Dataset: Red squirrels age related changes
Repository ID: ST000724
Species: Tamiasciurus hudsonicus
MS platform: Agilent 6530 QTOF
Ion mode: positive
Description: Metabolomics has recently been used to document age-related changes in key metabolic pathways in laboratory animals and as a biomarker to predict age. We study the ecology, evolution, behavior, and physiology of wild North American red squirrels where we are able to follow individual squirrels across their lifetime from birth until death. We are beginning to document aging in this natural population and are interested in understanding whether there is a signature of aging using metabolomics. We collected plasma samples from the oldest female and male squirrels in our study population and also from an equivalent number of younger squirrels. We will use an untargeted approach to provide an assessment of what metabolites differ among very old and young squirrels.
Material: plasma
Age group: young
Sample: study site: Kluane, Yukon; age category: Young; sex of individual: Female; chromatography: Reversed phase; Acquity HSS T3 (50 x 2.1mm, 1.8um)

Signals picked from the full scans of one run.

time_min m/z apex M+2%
0.50 167.012 1.7e4 -
0.51 125.987 2.5e5 1
0.51 110.009 1.3e5 13
0.51 84.960 7.8e4 -
0.51 151.035 5.5e4 16
0.51 143.960 1.6e4 -
0.51 184.986 1.4e4 -
0.57 226.952 4.9e5 1
0.57 90.977 1.8e5 1
0.57 430.914 1.3e5 3
0.57 362.927 1.1e5 2
0.57 702.864 8.6e4 4
0.57 838.838 7.6e4 5
0.57 770.851 7.5e4 4
0.57 498.902 7.5e4 3
0.57 566.889 7.4e4 4
0.57 634.876 6.1e4 -
0.57 242.926 5.4e4 9
0.57 906.824 5.1e4 -
0.57 974.812 3.6e4 6
0.57 294.939 3.3e4 -
0.57 446.888 2.0e4 12
0.57 804.843 1.7e4 -
0.57 736.857 1.6e4 -
0.57 378.901 1.5e4 -
0.57 872.831 1.5e4 -
0.57 940.818 1.5e4 -
0.57 158.964 1.3e5 1
0.59 255.978 1.4e4 -
0.60 191.040 4.3e4 -
0.61 162.111 1.0e5 -
0.61 147.076 1.0e5 -
0.61 169.058 4.1e4 -
0.61 130.049 3.5e4 -
0.61 80.947 2.2e4 -
0.67 120.101 2.7e4 -
0.67 70.065 1.9e4 -
0.68 130.120 4.8e4 -
0.68 291.228 2.3e4 -
0.69 58.066 2.9e4 -
0.69 148.098 1.7e4 -
0.70 130.087 7.5e4 -
0.70 72.081 6.9e4 -
0.88 72.081 6.2e4 -
0.93 204.123 2.7e4 -
0.96 130.086 1.1e5 -
0.98 205.029 2.3e4 -
0.98 233.983 1.6e4 3
0.99 150.058 2.2e4 -
1.05 146.118 6.2e4 -
1.05 116.107 1.7e4 -
1.10 159.027 2.3e4 -
1.11 137.046 6.7e4 -
1.22 130.052 1.8e4 -
1.24 129.053 1.3e5 -
1.34 182.081 8.1e4 -
1.34 165.055 1.3e4 -
1.42 276.102 3.3e4 6
1.54 86.097 1.6e5 -
1.62 132.102 3.8e5 1
1.72 131.076 2.3e5 -
1.73 153.059 1.4e4 -
1.74 291.070 1.7e4 -
1.87 137.046 8.7e4 1
1.87 269.089 2.9e4 3
2.02 141.959 2.3e4 -
2.32 173.078 2.5e4 3
2.45 125.986 1.8e4 -
2.60 239.077 3.7e4 -
2.60 141.954 2.1e4 -
2.69 223.087 2.8e4 -
2.82 141.959 2.3e4 -
3.53 157.083 1.4e4 -
3.66 217.105 1.4e4 -
3.69 207.092 1.5e6 1
3.69 189.068 6.7e5 1
3.69 205.098 1.4e5 -
3.69 188.071 7.0e4 -
3.69 206.097 5.7e4 -
3.69 413.176 4.4e4 5
3.69 229.074 3.8e4 2
3.83 215.096 1.9e4 -
3.84 139.073 8.9e4 -
3.88 157.084 2.3e4 -
3.94 220.120 2.3e5 1
4.23 187.094 3.0e4 -
4.48 147.057 5.9e4 2
4.59 114.092 4.9e5 1
4.59 136.074 2.3e5 1
4.59 227.176 1.3e5 1
4.59 249.158 6.9e4 2
4.96 130.159 1.7e4 -
5.33 125.986 3.2e4 -
5.35 263.118 7.0e4 2
5.47 121.051 1.2e6 -
5.47 139.061 1.2e6 1
5.49 138.063 1.5e4 -
5.49 120.053 1.5e4 -
5.91 175.055 3.8e4 -
5.91 197.038 2.4e4 -
